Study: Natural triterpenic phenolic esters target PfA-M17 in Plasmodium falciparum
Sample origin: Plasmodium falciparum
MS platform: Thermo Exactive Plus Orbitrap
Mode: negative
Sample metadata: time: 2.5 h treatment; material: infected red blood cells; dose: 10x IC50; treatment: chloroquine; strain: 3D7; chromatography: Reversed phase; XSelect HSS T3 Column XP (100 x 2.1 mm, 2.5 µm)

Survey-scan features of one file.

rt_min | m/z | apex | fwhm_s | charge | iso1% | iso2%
16.05 | 375.248 | 6.6e5 | 9 | 1 | 19 | -
16.08 | 339.300 | 4.5e5 | 12 | 1 | 21 | -
16.09 | 399.321 | 9.9e5 | 12 | 1 | 22 | 2
16.12 | 273.181 | 8.9e5 | 8 | 1 | 15 | -
16.16 | 430.243 | 3.2e5 | 5 | 1 | 22 | -
16.18 | 329.243 | 6.7e5 | 13 | 1 | 20 | -
16.18 | 272.149 | 6.3e5 | 7 | 1 | 14 | -
16.20 | 432.258 | 6.9e5 | 6 | 1 | 23 | -
16.22 | 429.331 | 3.7e5 | 7 | 1 | 24 | -
16.23 | 286.237 | 3.5e6 | 10 | 1 | 17 | 1
16.23 | 319.211 | 1.4e6 | 5 | 1 | 18 | -
16.23 | 290.196 | 4.9e5 | 15 | 1 | 16 | -
16.23 | 327.197 | 4.7e5 | 5 | 1 | 17 | -
16.23 | 446.346 | 3.6e5 | 5 | 1 | 29 | -
16.24 | 456.295 | 6.5e5 | 7 | 1 | 27 | 4
16.26 | 449.285 | 5.6e5 | 8 | 1 | 23 | -
16.26 | 388.269 | 5.2e5 | 9 | 1 | 23 | -
16.26 | 414.265 | 3.9e5 | 8 | 1 | 22 | -
16.26 | 418.242 | 3.3e5 | 7 | 1 | 24 | -
16.29 | 387.285 | 1.8e6 | 7 | 1 | 23 | 2
16.29 | 533.414 | 7.1e5 | 8 | 1 | 28 | 5
16.30 | 390.248 | 5.8e5 | 7 | 1 | 22 | -
16.31 | 287.196 | 2.1e6 | 10 | 1 | 15 | -
16.32 | 261.133 | 2.0e6 | 6 | 1 | 14 | -
16.32 | 282.146 | 8.0e5 | 10 | 1 | 12 | 32
16.32 | 315.227 | 3.4e5 | 21 | 1 | 22 | -
16.33 | 476.368 | 1.5e6 | 8 | 1 | 27 | 4
16.34 | 350.217 | 3.2e5 | 11 | 1 | 18 | -
16.36 | 418.279 | 3.2e5 | 7 | 1 | 20 | -
16.37 | 448.290 | 6.3e5 | 5 | 1 | 23 | -
16.38 | 270.170 | 5.2e5 | 7 | - | - | -
16.40 | 282.206 | 9.5e5 | 13 | 1 | 18 | -
16.40 | 385.269 | 6.7e5 | 7 | 1 | 22 | -
16.41 | 386.253 | 3.9e5 | 7 | 1 | 20 | -
16.41 | 517.420 | 3.4e5 | 10 | 1 | 33 | -
16.43 | 515.404 | 7.4e5 | 7 | 1 | 30 | 5
16.44 | 270.242 | 1.3e6 | 8 | 1 | 18 | -
16.44 | 299.232 | 4.0e5 | 19 | - | - | -
16.45 | 268.227 | 2.5e6 | 8 | 1 | 17 | 1
16.45 | 372.237 | 3.6e5 | 7 | 1 | 20 | -
16.50 | 296.222 | 3.8e5 | 9 | 1 | 18 | -
16.51 | 259.165 | 8.8e5 | 12 | 1 | 13 | -
16.54 | 258.170 | 2.9e6 | 7 | 1 | 14 | 4
16.54 | 420.258 | 1.0e6 | 6 | 1 | 22 | 5
16.55 | 472.300 | 5.3e5 | 7 | 1 | 25 | 13
16.56 | 459.306 | 2.5e6 | 7 | 1 | 24 | 4
16.56 | 440.311 | 3.8e5 | 8 | 1 | 26 | -
16.58 | 527.331 | 3.3e5 | 6 | 1 | 30 | -
16.59 | 266.175 | 5.5e5 | 8 | 1 | 16 | -
16.59 | 447.305 | 3.6e5 | 6 | 1 | 20 | -
16.60 | 314.196 | 1.3e6 | 8 | 1 | 17 | -
16.61 | 401.336 | 4.3e5 | 13 | 1 | 24 | -
16.61 | 279.206 | 4.1e5 | 8 | 1 | 17 | -
16.62 | 300.246 | 7.4e5 | 7 | - | - | -
16.64 | 343.258 | 8.6e5 | 10 | 1 | 20 | -
16.64 | 272.185 | 6.9e5 | 13 | 1 | 15 | -
16.65 | 528.435 | 5.1e5 | 8 | 1 | 31 | -
16.65 | 513.425 | 4.2e5 | 7 | 1 | 30 | -
16.65 | 300.261 | 4.2e5 | 5 | 1 | 16 | -
16.66 | 547.430 | 2.4e6 | 9 | 1 | 31 | 5
16.66 | 397.305 | 2.1e6 | 10 | 1 | 23 | 2
16.66 | 300.249 | 1.1e6 | 2 | - | - | -
16.66 | 300.244 | 6.6e5 | 6 | 1 | 20 | -
16.66 | 302.195 | 4.4e5 | 22 | - | - | -
16.67 | 545.414 | 6.3e5 | 6 | 1 | 34 | -
16.67 | 337.284 | 3.7e5 | 13 | 1 | 20 | -
16.68 | 289.164 | 5.0e5 | 16 | 1 | 15 | -
16.68 | 285.253 | 3.3e5 | 27 | - | - | -
16.69 | 658.571 | 6.0e5 | 13 | 1 | 41 | 10
16.72 | 357.310 | 3.1e6 | 13 | 1 | 22 | -
16.76 | 258.133 | 4.5e5 | 8 | 1 | 13 | -
16.77 | 296.186 | 1.3e6 | 7 | 1 | 17 | -
16.77 | 332.260 | 4.2e5 | 7 | 1 | 17 | -
16.78 | 264.243 | 8.5e5 | 10 | 1 | 18 | -
16.79 | 559.393 | 6.5e5 | 10 | 1 | 32 | 5
16.80 | 533.414 | 3.7e5 | 9 | 1 | 32 | 8
16.83 | 362.270 | 3.2e5 | 16 | - | - | -
16.83 | 601.513 | 1.3e6 | 6 | 1 | 37 | 7
16.85 | 395.289 | 7.8e5 | 13 | 1 | 25 | -
16.87 | 459.378 | 1.8e6 | 7 | 1 | 26 | 4
16.87 | 544.430 | 5.4e5 | 7 | 1 | 29 | 6
16.88 | 445.362 | 4.1e5 | 8 | - | - | -
16.88 | 586.477 | 3.9e5 | 12 | 1 | 37 | -
16.89 | 314.268 | 7.7e5 | 7 | 1 | 19 | -
16.89 | 300.264 | 3.5e5 | 7 | - | - | -
16.93 | 314.196 | 1.8e6 | 8 | 1 | 17 | -
16.93 | 330.227 | 4.2e5 | 9 | 1 | 20 | -
16.94 | 529.419 | 2.2e6 | 7 | 1 | 30 | 5
16.94 | 515.404 | 5.8e5 | 8 | 1 | 31 | -
16.95 | 285.218 | 5.3e5 | 14 | 1 | 16 | -
16.95 | 426.104 | 3.9e5 | 9 | 1 | 14 | -
16.95 | 543.362 | 3.6e5 | 6 | 1 | 26 | -
16.97 | 387.285 | 9.3e5 | 7 | 1 | 20 | -
16.97 | 388.269 | 3.5e5 | 10 | 1 | 21 | -
16.98 | 316.211 | 1.6e6 | 11 | 1 | 18 | -
16.98 | 252.196 | 6.4e5 | 8 | 1 | 17 | -
16.98 | 264.136 | 3.5e5 | 9 | 1 | 14 | 32
16.99 | 401.336 | 5.3e5 | 13 | 1 | 26 | -
17.00 | 499.409 | 2.8e6 | 9 | 1 | 31 | 5
17.00 | 429.367 | 2.0e6 | 17 | 1 | 26 | -
17.01 | 513.388 | 2.9e6 | 7 | 1 | 30 | 5
17.01 | 345.238 | 1.1e6 | 18 | 1 | 19 | -
17.01 | 443.347 | 1.1e6 | 10 | 1 | 26 | 4
17.04 | 531.399 | 5.6e5 | 11 | 1 | 31 | -
17.06 | 261.133 | 2.4e6 | 7 | 1 | 13 | -
17.08 | 318.190 | 4.0e5 | 10 | 1 | 19 | -
17.09 | 284.187 | 1.3e6 | 2 | - | - | -
17.10 | 285.253 | 1.2e6 | 14 | 1 | 18 | -
17.12 | 345.274 | 6.0e5 | 18 | 1 | 18 | -
17.12 | 413.336 | 5.3e5 | 13 | - | - | -
17.13 | 497.394 | 6.8e5 | 9 | 1 | 31 | 6
17.15 | 284.186 | 3.0e6 | 7 | 1 | 16 | -
17.15 | 483.414 | 1.1e6 | 7 | 1 | 30 | 5
17.15 | 513.424 | 3.7e5 | 9 | - | - | -
17.16 | 332.260 | 9.3e5 | 17 | - | - | -
17.18 | 302.159 | 6.2e5 | 8 | 1 | 15 | -
17.19 | 256.154 | 1.2e6 | 20 | 1 | 17 | -
17.19 | 457.326 | 3.8e5 | 6 | 1 | 24 | -
17.20 | 344.242 | 5.5e5 | 13 | - | - | -
17.21 | 284.258 | 1.1e6 | 8 | 1 | 17 | -
17.21 | 396.310 | 3.9e5 | 8 | 1 | 22 | -
17.24 | 487.300 | 3.6e5 | 6 | 1 | 20 | -
17.25 | 355.295 | 7.3e5 | 10 | 1 | 23 | -
17.26 | 258.170 | 8.5e5 | 9 | 1 | 14 | -
17.26 | 415.316 | 4.3e5 | 16 | 1 | 24 | -
17.27 | 591.347 | 4.3e5 | 5 | 1 | 32 | -
17.28 | 260.185 | 3.4e5 | 9 | 1 | 15 | -
17.29 | 368.183 | 4.8e5 | 6 | 1 | 19 | 32
17.30 | 332.206 | 2.9e6 | 6 | 1 | 17 | -
17.32 | 278.175 | 2.4e6 | 10 | 1 | 17 | -
17.32 | 338.196 | 1.2e6 | 6 | 1 | 21 | -
17.32 | 351.264 | 6.6e5 | 12 | 1 | 23 | -
17.34 | 545.342 | 1.1e6 | 6 | 1 | 29 | 5
17.34 | 331.259 | 3.5e5 | 15 | - | - | -
17.35 | 491.310 | 8.0e5 | 6 | 1 | 33 | -
17.35 | 425.300 | 4.4e5 | 7 | 1 | 25 | -
17.35 | 420.285 | 3.2e5 | 6 | 1 | 23 | -
17.36 | 271.238 | 8.0e5 | 11 | - | - | -
17.37 | 353.279 | 3.0e6 | 7 | 1 | 21 | 2
17.37 | 512.368 | 1.2e6 | 6 | 1 | 30 | 4
17.37 | 337.284 | 5.1e5 | 10 | 1 | 22 | -
17.37 | 499.300 | 4.2e5 | 5 | 1 | 27 | -
17.37 | 550.420 | 3.8e5 | 6 | 1 | 35 | -
17.38 | 425.264 | 1.9e6 | 5 | 1 | 22 | 3
17.38 | 459.305 | 9.9e5 | 7 | 1 | 26 | -
17.38 | 566.414 | 4.0e5 | 5 | 1 | 29 | -
17.38 | 371.253 | 3.5e5 | 7 | 1 | 19 | -
17.38 | 568.430 | 3.2e5 | 8 | 1 | 33 | -
17.39 | 552.435 | 1.8e6 | 6 | 1 | 33 | 5
17.39 | 410.073 | 3.6e5 | 6 | 1 | 14 | -
17.40 | 359.253 | 2.8e6 | 11 | 1 | 20 | 2
17.40 | 441.295 | 1.4e6 | 9 | 1 | 26 | 4
17.41 | 399.321 | 3.6e6 | 10 | 1 | 24 | -
17.41 | 427.315 | 7.1e5 | 5 | 1 | 25 | 20
17.41 | 299.232 | 4.7e5 | 14 | - | - | -
17.41 | 509.320 | 3.6e5 | 6 | 1 | 34 | -
17.42 | 339.300 | 1.3e6 | 10 | 1 | 21 | -
17.43 | 296.185 | 1.0e6 | 7 | 1 | 18 | -
17.43 | 457.290 | 8.5e5 | 6 | 1 | 24 | -
17.43 | 428.311 | 6.5e5 | 9 | 1 | 22 | -
17.44 | 422.300 | 1.1e6 | 5 | 1 | 25 | -
17.44 | 282.170 | 4.2e5 | 7 | 1 | 16 | -
17.45 | 302.232 | 4.4e5 | 9 | 1 | 16 | -
17.46 | 485.430 | 8.0e5 | 5 | 1 | 29 | -
17.46 | 356.206 | 5.0e5 | 7 | 1 | 22 | -
17.47 | 499.409 | 3.6e6 | 5 | 1 | 30 | 5
17.47 | 316.211 | 2.7e6 | 10 | 1 | 18 | -
17.47 | 332.260 | 1.9e6 | 6 | 1 | 18 | 4
17.47 | 355.258 | 1.0e6 | 10 | 1 | 22 | -
17.47 | 429.367 | 9.1e5 | 5 | 1 | 26 | -
17.47 | 480.415 | 5.8e5 | 4 | 1 | 33 | -
17.47 | 331.263 | 4.5e5 | 6 | - | - | -
17.47 | 517.419 | 3.2e5 | 5 | 1 | 31 | -
17.48 | 457.399 | 6.3e5 | 6 | 1 | 26 | -
17.49 | 260.149 | 1.4e6 | 6 | 1 | 12 | -
17.49 | 266.211 | 7.1e5 | 6 | 1 | 19 | -
17.49 | 288.174 | 3.4e5 | 8 | - | - | -
17.50 | 624.529 | 8.3e5 | 5 | 1 | 42 | -
17.50 | 497.394 | 5.6e5 | 6 | 1 | 22 | -
17.50 | 498.389 | 3.5e5 | 9 | - | - | -
17.51 | 566.451 | 1.6e6 | 6 | 1 | 34 | 6
17.51 | 526.384 | 1.1e6 | 10 | 1 | 29 | -
17.51 | 523.336 | 4.6e5 | 8 | 1 | 34 | -
17.52 | 541.347 | 7.7e5 | 6 | 1 | 24 | -
17.52 | 262.165 | 6.8e5 | 7 | 1 | 13 | -
17.52 | 522.389 | 3.7e5 | 6 | 1 | 33 | -
17.52 | 467.310 | 3.4e5 | 11 | - | - | -
17.53 | 441.332 | 2.1e6 | 7 | 1 | 26 | 3
17.53 | 434.301 | 6.0e5 | 6 | 1 | 28 | -
17.53 | 559.357 | 3.8e5 | 11 | 1 | 33 | -
17.53 | 427.279 | 3.5e5 | 7 | - | - | -
17.54 | 473.321 | 3.4e6 | 8 | 1 | 26 | 4
17.54 | 308.146 | 1.7e6 | 6 | 1 | 15 | -
17.54 | 475.276 | 1.6e6 | 6 | 1 | 23 | -
17.54 | 282.242 | 1.2e6 | 7 | 1 | 19 | -
17.54 | 424.089 | 1.1e6 | 7 | 1 | 14 | -
17.54 | 316.175 | 9.7e5 | 7 | 1 | 19 | -
17.54 | 400.232 | 8.2e5 | 8 | 1 | 24 | -
17.54 | 483.305 | 7.6e5 | 6 | 1 | 25 | -
17.54 | 485.321 | 4.1e5 | 8 | 1 | 28 | -
17.54 | 262.120 | 3.9e5 | 6 | - | - | -
17.54 | 526.882 | 3.2e5 | 45 | - | - | -
17.55 | 288.161 | 3.1e6 | 5 | - | - | -
17.55 | 385.269 | 2.6e6 | 7 | 1 | 19 | -
17.55 | 332.168 | 1.2e6 | 7 | 1 | 15 | -
17.55 | 287.165 | 6.7e5 | 5 | 1 | 19 | 11
17.55 | 386.253 | 6.4e5 | 8 | 1 | 25 | -
17.55 | 250.180 | 6.2e5 | 7 | 1 | 19 | -
17.55 | 331.171 | 5.9e5 | 6 | 1 | 11 | 31
17.55 | 402.248 | 5.5e5 | 8 | 1 | 25 | -
17.55 | 413.354 | 5.4e5 | 6 | - | - | -
17.55 | 564.435 | 4.9e5 | 8 | 1 | 37 | -
17.55 | 540.363 | 4.1e5 | 8 | 1 | 31 | -
17.55 | 466.326 | 4.0e5 | 6 | 1 | 27 | -
17.55 | 304.175 | 4.0e5 | 19 | 1 | 16 | -
17.56 | 459.305 | 2.6e6 | 6 | 1 | 24 | 4
17.56 | 314.196 | 1.9e6 | 11 | 1 | 17 | -
17.56 | 525.352 | 8.0e5 | 8 | 1 | 28 | -
17.56 | 452.311 | 6.9e5 | 5 | - | - | -
17.56 | 302.159 | 6.3e5 | 7 | 1 | 15 | -
17.56 | 511.336 | 5.7e5 | 6 | 1 | 36 | -
17.56 | 278.115 | 4.2e5 | 6 | - | - | -
17.57 | 439.280 | 1.8e6 | 7 | 1 | 28 | -
17.57 | 454.326 | 4.8e5 | 10 | - | - | -
17.57 | 453.314 | 3.6e5 | 4 | - | - | -
17.58 | 527.404 | 3.5e6 | 6 | 1 | 35 | 5
17.58 | 284.185 | 2.8e6 | 7 | 1 | 16 | -
17.58 | 543.399 | 7.0e5 | 6 | 1 | 36 | -
17.58 | 522.352 | 5.5e5 | 7 | 1 | 34 | -
17.59 | 471.341 | 6.2e5 | 7 | 1 | 34 | -
17.60 | 457.326 | 1.7e6 | 9 | 1 | 30 | -
17.60 | 601.513 | 3.1e5 | 5 | 1 | 43 | -
17.61 | 510.425 | 3.6e5 | 6 | 1 | 30 | -
17.61 | 425.300 | 3.3e5 | 15 | 1 | 26 | -
17.62 | 439.316 | 3.1e6 | 6 | 1 | 25 | 3
17.62 | 300.180 | 6.5e5 | 24 | 1 | 17 | -
17.62 | 547.430 | 3.4e5 | 7 | 1 | 29 | -
17.63 | 300.244 | 3.4e5 | 7 | - | - | -
17.65 | 306.191 | 2.0e6 | 18 | - | - | -
17.65 | 545.415 | 6.7e5 | 6 | 1 | 30 | -
17.65 | 423.285 | 5.9e5 | 7 | 1 | 25 | -
17.65 | 310.237 | 5.1e5 | 6 | 1 | 21 | -
17.65 | 471.305 | 2.6e6 | 12 | 1 | 27 | 4
17.65 | 300.217 | 1.1e6 | 9 | 1 | 17 | -
17.66 | 296.258 | 5.1e5 | 5 | 1 | 19 | -
17.66 | 294.242 | 4.1e5 | 6 | 1 | 23 | -
17.66 | 453.441 | 3.6e5 | 9 | 1 | 34 | -
17.67 | 507.341 | 1.8e6 | 7 | 1 | 31 | 5
17.68 | 515.331 | 3.6e5 | 19 | 1 | 29 | -
17.68 | 307.194 | 3.2e5 | 18 | - | - | -
17.69 | 353.279 | 2.5e6 | 6 | 1 | 22 | -
17.69 | 368.242 | 6.4e5 | 9 | 1 | 25 | -
17.70 | 485.285 | 5.8e5 | 8 | 1 | 30 | -
17.70 | 262.180 | 5.2e5 | 10 | 1 | 16 | -
17.70 | 504.279 | 3.2e5 | 4 | 1 | 27 | -
17.71 | 626.435 | 4.2e5 | 5 | 1 | 35 | -
17.72 | 332.170 | 1.6e6 | 6 | 1 | 16 | -
17.72 | 264.159 | 1.0e6 | 7 | 1 | 17 | -
17.72 | 253.154 | 8.5e5 | 7 | 1 | 13 | -
17.72 | 469.362 | 6.1e5 | 8 | 1 | 28 | -
17.72 | 502.347 | 5.5e5 | 6 | 1 | 28 | -
17.72 | 501.316 | 4.8e5 | 6 | 1 | 27 | -
17.72 | 446.238 | 4.5e5 | 8 | 1 | 25 | -
17.72 | 360.201 | 3.8e5 | 6 | - | - | -
17.72 | 460.290 | 3.7e5 | 7 | 1 | 23 | -
17.73 | 308.125 | 1.8e6 | 7 | 1 | 13 | 30
17.73 | 432.258 | 8.1e5 | 7 | 1 | 24 | -
17.73 | 271.154 | 8.0e5 | 9 | 1 | 20 | -
17.73 | 358.258 | 6.3e5 | 8 | 1 | 19 | -
17.73 | 324.180 | 6.0e5 | 7 | 1 | 19 | -
17.75 | 444.295 | 5.2e5 | 6 | 1 | 24 | -
17.76 | 400.232 | 1.5e6 | 5 | 1 | 23 | -
17.76 | 537.352 | 5.9e5 | 6 | 1 | 30 | -
17.76 | 499.373 | 4.6e5 | 6 | 1 | 29 | -
17.76 | 527.295 | 3.2e5 | 6 | 1 | 26 | -
17.77 | 408.274 | 9.7e5 | 6 | 1 | 25 | -
17.77 | 340.247 | 8.1e5 | 6 | 1 | 21 | -
17.77 | 384.237 | 3.4e5 | 11 | - | - | -
17.77 | 493.363 | 3.2e5 | 6 | 1 | 32 | -
17.78 | 356.243 | 1.5e6 | 5 | 1 | 20 | -
17.78 | 411.321 | 1.2e6 | 6 | 1 | 25 | -
17.78 | 510.389 | 6.9e5 | 15 | 1 | 29 | -
17.78 | 515.295 | 5.5e5 | 5 | 1 | 26 | -
17.78 | 374.253 | 4.5e5 | 7 | 1 | 23 | -
17.78 | 356.279 | 3.8e5 | 7 | 1 | 22 | -
17.78 | 369.274 | 3.7e5 | 12 | 1 | 24 | -
17.79 | 282.206 | 1.7e6 | 7 | 1 | 17 | -
17.79 | 467.383 | 3.4e5 | 6 | 1 | 33 | -
17.79 | 509.357 | 3.2e5 | 7 | 1 | 28 | -
17.80 | 360.237 | 1.2e6 | 6 | 1 | 20 | -
17.81 | 342.263 | 3.6e5 | 5 | - | - | -
17.82 | 283.238 | 6.1e5 | 10 | 1 | 17 | -
17.82 | 497.357 | 3.8e5 | 6 | 1 | 22 | -
17.83 | 459.306 | 9.1e5 | 8 | 1 | 23 | -
17.84 | 282.242 | 1.4e6 | 6 | 1 | 18 | 7
17.84 | 268.154 | 1.1e6 | 6 | 1 | 15 | -
17.85 | 395.289 | 5.3e5 | 12 | 1 | 25 | -
17.85 | 573.409 | 1.8e6 | 6 | 1 | 32 | -
17.85 | 284.186 | 1.6e6 | 6 | 1 | 17 | -
17.85 | 320.206 | 6.2e5 | 10 | 1 | 19 | -
17.86 | 533.414 | 2.1e6 | 5 | 1 | 30 | 5
17.86 | 584.498 | 9.6e5 | 8 | 1 | 36 | -
17.86 | 581.450 | 6.8e5 | 7 | 1 | 33 | -
17.86 | 406.277 | 6.2e5 | 6 | 1 | 18 | -
17.86 | 515.440 | 3.4e5 | 9 | - | - | -
17.87 | 547.430 | 1.0e6 | 5 | 1 | 30 | -
17.87 | 530.404 | 6.1e5 | 4 | 1 | 25 | -
17.87 | 459.378 | 4.8e5 | 8 | 1 | 30 | -
17.88 | 601.513 | 1.1e6 | 4 | 1 | 38 | -
17.88 | 301.211 | 1.1e6 | 10 | 1 | 14 | -
17.88 | 362.270 | 6.5e5 | 6 | 1 | 17 | 16
17.88 | 545.414 | 5.9e5 | 6 | 1 | 40 | -
17.88 | 530.423 | 5.4e5 | 12 | - | - | -
17.88 | 327.264 | 3.7e5 | 7 | - | - | -
17.89 | 353.279 | 1.7e6 | 6 | 1 | 22 | -
17.89 | 289.164 | 1.4e6 | 8 | 1 | 16 | 20
17.89 | 300.261 | 8.2e5 | 6 | 1 | 19 | -
17.89 | 483.305 | 5.6e5 | 6 | 1 | 34 | -
17.90 | 599.461 | 5.2e5 | 6 | 1 | 34 | -
17.90 | 509.429 | 3.5e5 | 8 | - | - | -
17.91 | 270.133 | 1.4e6 | 6 | 1 | 14 | -
17.91 | 571.466 | 3.2e5 | 8 | - | - | -
17.92 | 557.414 | 2.7e6 | 6 | 1 | 32 | -
17.92 | 514.409 | 2.0e6 | 5 | 1 | 28 | -
17.92 | 529.419 | 1.8e6 | 11 | - | - | -
17.92 | 585.518 | 1.7e6 | 4 | 1 | 38 | -
17.92 | 344.206 | 9.1e5 | 8 | 1 | 18 | -
17.92 | 526.456 | 7.4e5 | 6 | 1 | 35 | -
17.92 | 510.425 | 5.0e5 | 5 | 1 | 29 | -
17.92 | 545.451 | 4.6e5 | 4 | 1 | 37 | -
17.92 | 598.477 | 4.2e5 | 14 | 1 | 36 | -
17.92 | 496.398 | 4.2e5 | 3 | - | - | -
17.92 | 567.471 | 3.2e5 | 6 | - | - | -
17.93 | 527.404 | 3.1e6 | 6 | 1 | 29 | 5
17.93 | 443.383 | 3.1e6 | 7 | 1 | 28 | 5
17.93 | 511.409 | 2.5e6 | 5 | 1 | 31 | -
17.93 | 289.211 | 2.2e6 | 7 | 1 | 14 | -
17.93 | 531.435 | 2.1e6 | 6 | 1 | 31 | -
17.93 | 260.149 | 1.9e6 | 6 | 1 | 17 | -
17.93 | 514.456 | 1.6e6 | 5 | 1 | 34 | -
17.93 | 390.282 | 1.6e6 | 6 | 1 | 23 | -
17.93 | 366.260 | 1.3e6 | 7 | 1 | 22 | -
17.93 | 344.279 | 1.2e6 | 6 | - | - | -
17.93 | 270.206 | 1.2e6 | 13 | 1 | 19 | -
17.93 | 568.503 | 1.2e6 | 6 | 1 | 41 | -
17.93 | 528.435 | 9.7e5 | 6 | 1 | 29 | -
17.93 | 389.286 | 8.8e5 | 6 | 1 | 18 | 41
17.93 | 555.435 | 8.7e5 | 4 | 1 | 24 | -
17.93 | 458.346 | 8.4e5 | 6 | 1 | 28 | -
17.93 | 583.466 | 8.1e5 | 7 | 1 | 26 | -
17.93 | 326.232 | 7.6e5 | 6 | 1 | 21 | -
17.93 | 460.362 | 7.3e5 | 7 | 1 | 30 | -
17.93 | 524.404 | 7.3e5 | 5 | 1 | 27 | -
17.93 | 499.446 | 6.2e5 | 7 | 1 | 37 | -
17.93 | 482.203 | 6.0e5 | 6 | - | - | -
17.93 | 543.399 | 5.4e5 | 8 | 1 | 30 | -
17.93 | 252.196 | 5.2e5 | 5 | - | - | -
17.93 | 302.159 | 5.2e5 | 8 | - | - | -
17.93 | 582.482 | 4.8e5 | 6 | 1 | 37 | -
17.93 | 380.245 | 4.7e5 | 6 | - | - | -
17.93 | 558.445 | 4.6e5 | 8 | 1 | 35 | -
17.93 | 516.424 | 4.5e5 | 7 | - | - | -
17.93 | 320.234 | 4.2e5 | 4 | - | - | -
17.93 | 555.471 | 4.0e5 | 7 | 1 | 37 | -
17.93 | 421.341 | 3.9e5 | 4 | - | - | -
17.93 | 457.362 | 3.8e5 | 12 | - | - | -
17.93 | 444.367 | 3.6e5 | 6 | - | - | -
17.93 | 585.482 | 3.5e5 | 5 | - | - | -
17.93 | 559.430 | 3.3e5 | 7 | - | - | -
17.93 | 494.331 | 3.1e5 | 6 | - | - | -
17.94 | 543.435 | 2.6e6 | 4 | 1 | 29 | -
17.94 | 653.555 | 1.5e6 | 5 | 1 | 42 | -
17.94 | 591.505 | 8.2e5 | 5 | 1 | 35 | -
17.94 | 344.242 | 7.2e5 | 7 | - | - | -
17.94 | 499.409 | 7.1e5 | 11 | 1 | 35 | -
17.94 | 360.291 | 3.4e5 | 5 | - | - | -
17.94 | 481.399 | 3.4e5 | 6 | - | - | -
17.95 | 542.451 | 2.8e6 | 6 | 1 | 34 | 7
17.95 | 499.336 | 4.4e5 | 4 | - | - | -
17.95 | 587.461 | 3.9e5 | 13 | 1 | 30 | -
17.96 | 508.409 | 1.7e6 | 6 | 1 | 30 | -
17.96 | 485.357 | 1.5e6 | 4 | 1 | 26 | -
17.96 | 304.175 | 6.9e5 | 6 | - | - | -
17.96 | 456.294 | 5.1e5 | 4 | - | - | -
17.96 | 500.368 | 3.2e5 | 4 | - | - | -
17.97 | 257.186 | 1.9e6 | 8 | 1 | 16 | -
17.97 | 501.316 | 5.0e5 | 6 | 1 | 31 | -
17.97 | 610.549 | 4.4e5 | 10 | - | - | -
17.97 | 515.331 | 4.0e5 | 6 | - | - | -
17.97 | 500.332 | 3.8e5 | 8 | 1 | 45 | -
17.97 | 288.170 | 3.3e5 | 6 | - | - | -
17.98 | 553.456 | 3.4e6 | 6 | 1 | 34 | 7
17.98 | 466.326 | 1.1e6 | 4 | 1 | 31 | -
17.98 | 318.190 | 1.1e6 | 8 | 1 | 17 | -
17.98 | 511.372 | 7.1e5 | 4 | 1 | 39 | -
17.98 | 515.294 | 5.7e5 | 9 | - | - | -
17.99 | 447.295 | 4.6e5 | 4 | - | - | -
17.99 | 442.279 | 4.5e5 | 5 | - | - | -
17.99 | 458.310 | 4.0e5 | 5 | - | - | -
17.99 | 458.274 | 3.7e5 | 6 | - | - | -
